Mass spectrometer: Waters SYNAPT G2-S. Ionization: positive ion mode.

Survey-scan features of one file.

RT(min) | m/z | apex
7.46 | 451.124 | 4.8e2
7.46 | 272.044 | 4.7e2
7.48 | 249.124 | 2.5e3
7.48 | 305.089 | 1.5e3
7.48 | 267.633 | 1.3e3
7.48 | 267.564 | 7.9e2
7.48 | 314.123 | 6.3e2
7.48 | 267.764 | 5.9e2
7.48 | 267.793 | 5.7e2
7.48 | 110.097 | 5.5e2
7.48 | 267.462 | 5.0e2
7.50 | 812.442 | 1.2e3
7.50 | 267.422 | 4.8e2
7.50 | 205.135 | 4.6e2
7.51 | 229.130 | 1.9e3
7.51 | 442.098 | 1.9e3
7.51 | 685.241 | 5.0e2
7.53 | 707.221 | 2.3e3
7.56 | 327.155 | 1.7e3
7.56 | 343.124 | 1.5e3
7.56 | 336.107 | 1.2e3
7.56 | 128.070 | 1.1e3
7.56 | 174.076 | 1.0e3
7.56 | 810.425 | 7.9e2
7.56 | 258.097 | 5.3e2
7.58 | 304.151 | 1.8e3
7.58 | 160.076 | 1.3e3
7.58 | 190.017 | 1.1e3
7.58 | 208.027 | 9.7e2
7.58 | 317.175 | 8.9e2
7.58 | 212.092 | 8.5e2
7.58 | 596.304 | 8.4e2
7.58 | 285.144 | 7.4e2
7.58 | 177.102 | 7.0e2
7.58 | 159.077 | 7.0e2
7.58 | 269.113 | 6.7e2
7.58 | 204.087 | 6.6e2
7.58 | 340.159 | 6.5e2
7.58 | 120.963 | 5.1e2
7.58 | 309.145 | 5.0e2
7.58 | 255.104 | 4.9e2
7.58 | 173.056 | 4.6e2
7.59 | 276.119 | 2.0e3
7.59 | 301.139 | 1.4e3
7.59 | 213.123 | 1.4e3
7.59 | 832.242 | 1.3e3
7.59 | 262.104 | 1.2e3
7.59 | 234.097 | 1.0e3
7.59 | 138.974 | 9.1e2
7.59 | 232.119 | 8.4e2
7.59 | 368.154 | 8.4e2
7.59 | 264.123 | 7.8e2
7.59 | 313.139 | 6.8e2
7.59 | 240.134 | 5.6e2
7.59 | 256.137 | 5.2e2
7.59 | 238.108 | 5.0e2
7.59 | 710.345 | 4.9e2
7.59 | 644.179 | 4.8e2
7.59 | 243.043 | 4.7e2
7.59 | 188.092 | 4.7e2
7.59 | 723.192 | 4.6e2
7.61 | 383.203 | 1.4e3
7.61 | 283.129 | 1.3e3
7.61 | 268.118 | 9.8e2
7.61 | 176.092 | 9.0e2
7.61 | 318.130 | 7.4e2
7.61 | 380.154 | 7.3e2
7.61 | 215.139 | 6.9e2
7.61 | 367.111 | 6.6e2
7.61 | 386.165 | 6.2e2
7.61 | 370.149 | 5.9e2
7.61 | 208.063 | 5.2e2
7.61 | 279.134 | 4.8e2
7.63 | 261.109 | 9.6e2
7.63 | 379.150 | 9.1e2
7.63 | 253.155 | 8.2e2
7.63 | 211.057 | 8.0e2
7.63 | 341.133 | 7.2e2
7.63 | 244.117 | 5.3e2
7.63 | 217.129 | 4.8e2
7.63 | 326.135 | 4.6e2
7.64 | 295.129 | 1.5e3
7.64 | 267.164 | 9.2e2
7.64 | 298.096 | 4.8e2
7.66 | 336.165 | 1.1e3
7.66 | 297.108 | 1.0e3
7.66 | 585.287 | 9.3e2
7.66 | 456.153 | 8.9e2
7.66 | 314.160 | 7.5e2
7.66 | 203.103 | 6.8e2
7.66 | 216.087 | 6.7e2
7.66 | 114.066 | 6.2e2
7.66 | 174.090 | 6.1e2
7.66 | 424.205 | 5.6e2
7.66 | 158.081 | 5.2e2
7.68 | 299.150 | 2.3e3
7.68 | 168.066 | 2.0e3
7.68 | 313.052 | 1.7e3
7.68 | 679.387 | 1.5e3
7.68 | 370.074 | 1.2e3
